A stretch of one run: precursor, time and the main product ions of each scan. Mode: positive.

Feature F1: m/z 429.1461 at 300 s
131.0495:5 159.0441:37 161.0595:6 189.0545:32 190.0624:30 191.0700:100 193.0870:6 207.0644:6 217.0473:27 221.0809:35 231.0631:6 249.0734:6 264.9761:4 267.0829:6 277.0848:5 279.0019:4 309.1130:5 310.2065:5 310.2383:5 319.1028:4 331.3031:4 337.1066:9 347.0951:5 365.1001:60 369.1279:24 379.1149:5 397.1260:83

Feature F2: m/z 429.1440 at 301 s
147.0434:5 159.0437:35 161.0598:8 175.0393:7 189.0545:26 190.0618:25 191.0702:100 207.0651:5 217.0470:29 221.0805:29 221.1488:4 249.0718:8 267.0847:8 337.1068:7 365.1011:27 397.1265:43

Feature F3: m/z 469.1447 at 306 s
193.8840:4 197.0209:22 198.0296:19 199.0369:9 213.0521:5 217.0838:9 229.0470:100 231.0627:14 245.0786:16 334.8529:5 362.2929:4 373.0688:17 377.1006:7 391.1139:10 405.0926:24 419.1125:7 437.1200:31 451.1369:13 469.1434:11

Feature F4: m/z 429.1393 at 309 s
83.1140:2 98.0055:2 134.8783:2 159.0438:15 161.0598:4 175.0385:3 189.0545:17 190.0618:14 191.0700:44 193.0871:2 207.0651:2 217.0470:13 221.0803:15 231.0640:2 249.0727:4 267.0840:2 319.0960:2 337.1065:3 347.0916:3 365.1021:9 397.1279:12 420.4293:2 429.1363:100

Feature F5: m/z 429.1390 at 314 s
138.0746:2 142.0343:2 159.0441:14 161.0599:4 175.0383:4 189.0550:14 190.0631:15 191.0702:43 193.0865:4 207.0664:2 217.0469:15 221.0803:14 249.0732:5 310.2175:3 314.0286:2 319.0957:3 350.7379:3 365.1010:10 397.1284:11 429.1363:100

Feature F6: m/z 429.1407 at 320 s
91.0547:2 103.0553:1 119.0859:3 129.0339:1 131.0495:4 159.0439:42 161.0596:7 163.0750:2 165.0913:3 175.0394:5 189.0545:33 190.0624:32 191.0702:100 193.0856:6 207.0639:3 217.0469:7 221.0594:2 221.0806:28 221.1007:2 249.0717:2 249.0938:2 277.0861:4 287.0694:2 305.0813:4 317.0161:1 319.0971:2 333.0768:2 337.1068:4 347.0919:4 365.1021:20 379.1185:3 386.9002:1 397.1277:28 429.1364:52

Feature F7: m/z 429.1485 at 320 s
103.0547:1 119.0858:3 129.0336:2 131.0493:5 135.0808:1 147.0438:2 159.0440:39 161.0597:8 165.0909:3 175.0390:6 189.0546:30 190.0624:26 191.0702:100 193.0495:1 193.0857:5 207.0648:3 217.0477:2 221.0806:26 249.0914:2 277.0856:2 287.0706:2 305.0797:3 319.0965:2 333.0754:2 337.1068:3 347.0910:5 351.1227:1 365.1018:19 379.1169:3 397.1281:24

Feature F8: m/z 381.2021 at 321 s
86.1147:4 171.0626:4 303.8455:5 310.2755:6 323.1612:100 381.2029:73

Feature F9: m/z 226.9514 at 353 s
84.9602:3 90.9771:100 97.0652:1 107.0497:3 114.9565:2 121.0650:6 131.0490:3 135.0442:4 144.9564:1 144.9912:2 149.0596:11 158.9640:7 159.0439:1 161.9699:1 163.0023:1 177.0546:17 195.0652:11 209.0809:8

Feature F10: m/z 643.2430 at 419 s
310.2690:6 357.9371:5 392.3564:5 441.1921:14 467.1727:9 468.1786:5 469.1835:9 496.1707:10 555.2242:36 583.2182:100 587.2453:5 615.2452:5 643.2481:81

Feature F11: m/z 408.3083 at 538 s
81.0190:98 94.0269:42 108.0424:14 122.0578:6 136.0731:10 150.0892:18 159.1552:6 164.1047:18 167.1214:5 178.1202:25 192.1365:11 206.1519:17 217.7480:6 221.1748:24 230.8028:6 250.1774:100 266.1727:22 296.3372:6 310.2275:9 310.2604:9

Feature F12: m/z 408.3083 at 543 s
81.0191:91 83.9267:5 87.9427:6 94.0172:5 94.0269:36 108.0422:10 122.0577:8 136.0731:13 150.0893:16 164.1046:17 178.1202:20 192.1361:9 206.1522:16 221.1741:26 236.1624:10 250.1772:100 266.1729:24 283.7434:5 283.7982:5 310.2025:6 310.2377:9

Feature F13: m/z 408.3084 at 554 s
81.0191:83 94.0267:29 95.0349:5 108.0423:9 116.0940:4 119.9072:4 122.0580:7 136.0732:10 149.9389:4 150.0893:16 164.1050:17 178.1204:18 192.1359:16 206.1509:11 220.1665:7 221.1745:23 226.2832:5 236.1611:6 248.1624:12 250.1775:100 266.1733:16 310.2568:6 332.8138:5 386.6910:5 387.2256:5 395.4506:5 400.8601:5

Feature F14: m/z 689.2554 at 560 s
337.8748:5 448.0656:6 579.2612:8 598.2153:13 601.2428:30 602.2516:35 657.2300:21 689.2576:100

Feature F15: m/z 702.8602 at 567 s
81.9606:2 90.9771:57 109.9123:3 158.9641:63 226.9513:100 362.9260:13 499.5223:3 605.5789:3

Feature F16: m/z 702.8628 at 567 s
90.9771:44 158.9640:60 226.9513:100 242.7625:2 362.9248:11 430.9149:4 569.4246:3 614.6927:3

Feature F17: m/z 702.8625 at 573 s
88.9528:2 90.9772:48 158.9640:61 196.0316:2 217.7607:2 226.9514:100 294.9390:3 362.9254:12 430.9134:4

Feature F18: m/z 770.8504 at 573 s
82.8811:3 84.9638:3 90.9771:44 127.9011:3 145.1665:3 158.9640:56 201.0411:3 226.9512:100 297.3276:3 362.9252:15 430.9170:4

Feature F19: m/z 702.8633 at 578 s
78.0864:1 90.9771:53 91.9521:1 158.9640:74 213.7646:1 226.9514:100 294.9390:3 362.7054:1 362.9264:11 430.9154:2 463.9475:1

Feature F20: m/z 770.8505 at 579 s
90.9771:51 141.1611:2 158.9640:63 208.9857:2 213.8246:2 226.9514:100 294.9378:3 362.9275:14 430.9131:6 496.8333:2

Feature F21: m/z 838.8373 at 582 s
90.9771:50 125.9587:2 125.9697:3 141.9955:2 142.0757:2 145.1920:3 158.9640:63 226.9513:100 362.9264:20 399.0768:3 430.9129:8 531.0552:3 835.8797:3

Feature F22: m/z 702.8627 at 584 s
90.9771:52 158.9640:64 226.9514:100 294.9394:3 362.9260:14 430.9119:2

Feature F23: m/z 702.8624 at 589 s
90.9771:53 158.9640:68 226.9514:100 294.9384:3 362.9259:11 430.9109:3

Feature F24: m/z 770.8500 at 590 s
90.9771:52 98.8709:2 158.9641:63 226.9513:100 287.3086:2 294.9382:2 313.0788:2 362.9271:14 430.9136:4 595.9798:2 598.5011:2 681.5602:2 732.7222:2

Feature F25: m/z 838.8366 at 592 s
90.9118:2 90.9771:50 97.0499:2 107.9002:2 133.8837:2 153.9289:2 158.9640:70 181.8835:2 200.9543:3 226.9513:100 294.9384:3 362.9252:20 430.9122:10 493.5267:2 647.9009:2 716.6007:3

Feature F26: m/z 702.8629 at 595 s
90.9771:53 158.9640:62 226.9513:100 294.9386:4 362.9258:14 430.9124:2

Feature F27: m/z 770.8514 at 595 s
90.9771:53 96.1178:1 158.9641:62 173.0096:1 184.0733:2 226.9513:100 294.9393:3 311.1656:1 362.9251:12 411.2596:2 430.9120:5 624.6515:2

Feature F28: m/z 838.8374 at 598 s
78.9674:2 83.9743:2 88.0870:2 90.9771:48 94.9360:2 158.9640:70 180.1187:2 204.1535:2 221.1230:2 226.9513:100 310.2209:2 362.9260:21 430.9133:10 498.7664:2 758.9707:2

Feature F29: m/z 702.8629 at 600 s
90.9771:51 158.9640:65 226.9513:100 294.9385:3 362.9258:14 430.9146:3

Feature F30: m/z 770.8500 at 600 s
90.9771:58 148.0656:1 158.9640:69 172.8564:2 188.8048:1 191.1317:2 226.9513:100 294.9393:2 362.9251:15 430.9138:5 510.9438:2 633.8119:2 705.8096:2

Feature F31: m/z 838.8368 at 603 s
83.0419:2 90.9771:42 139.9695:2 156.0273:2 158.9639:57 226.9512:100 280.8827:2 294.9377:2 310.2122:3 331.3220:2 362.9259:14 430.9132:9 448.2522:2 520.8258:2

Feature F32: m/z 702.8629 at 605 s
90.9771:51 91.9518:1 158.9640:61 226.9513:100 294.9396:3 362.9256:15 430.9139:3 654.7802:1

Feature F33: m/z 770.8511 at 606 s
90.9772:48 125.9257:1 147.0373:1 158.9641:55 195.8216:1 226.9514:100 264.8536:1 310.2295:2 321.1562:1 362.9252:16 430.9127:4 630.0967:2 759.5712:2

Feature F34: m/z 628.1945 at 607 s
75.0269:2 91.0579:29 114.0741:3 149.0451:9 167.0556:7 223.0635:50 225.0428:32 227.0219:8 229.0026:2 239.0952:1 267.0003:3 268.9783:16 269.0054:1 281.0510:13 283.0312:4 285.0094:58 297.0816:5 299.0615:36 303.0213:4 324.9874:3 339.0392:2 341.0188:4 342.9979:2 355.0697:100 359.0287:18 371.1007:22 373.0783:4 429.0887:8 445.1227:1 619.4142:1

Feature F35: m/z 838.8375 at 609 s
76.9280:2 78.0106:2 90.9771:46 91.9525:3 158.9640:65 190.8670:2 226.9514:100 294.9400:3 362.9268:19 430.9147:13

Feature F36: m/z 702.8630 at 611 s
90.9771:56 158.9640:69 226.9514:100 294.9394:3 362.9261:16 430.9146:2

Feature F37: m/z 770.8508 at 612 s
90.9771:52 158.9640:64 226.9513:100 228.0129:2 261.1018:2 271.1911:2 294.9386:4 362.9269:14 430.9142:5 457.3190:2 478.8553:2 514.4506:2 696.0933:2

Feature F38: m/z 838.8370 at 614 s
90.9771:50 158.9640:65 206.9518:2 226.9512:100 249.9461:2 362.9263:20 430.9142:11 752.4163:2

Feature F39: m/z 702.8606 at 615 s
90.9772:50 158.9641:64 226.9514:100 294.1994:1 294.9379:2 362.9260:15 430.9143:2

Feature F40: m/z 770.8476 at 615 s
90.0675:2 90.9771:56 113.9607:2 158.9641:63 224.0112:2 226.9514:100 237.1500:2 294.9407:4 362.9267:12 430.9145:6 525.3433:2 646.7131:2

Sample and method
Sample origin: Stachytarpheta cayennensis
Acquired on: Q Exactive
Preparation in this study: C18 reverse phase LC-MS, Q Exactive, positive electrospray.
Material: plant
Extract: methanol-water (4:1)
Method: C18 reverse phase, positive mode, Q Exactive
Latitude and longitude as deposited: 21.63 N, 158.05 W
Data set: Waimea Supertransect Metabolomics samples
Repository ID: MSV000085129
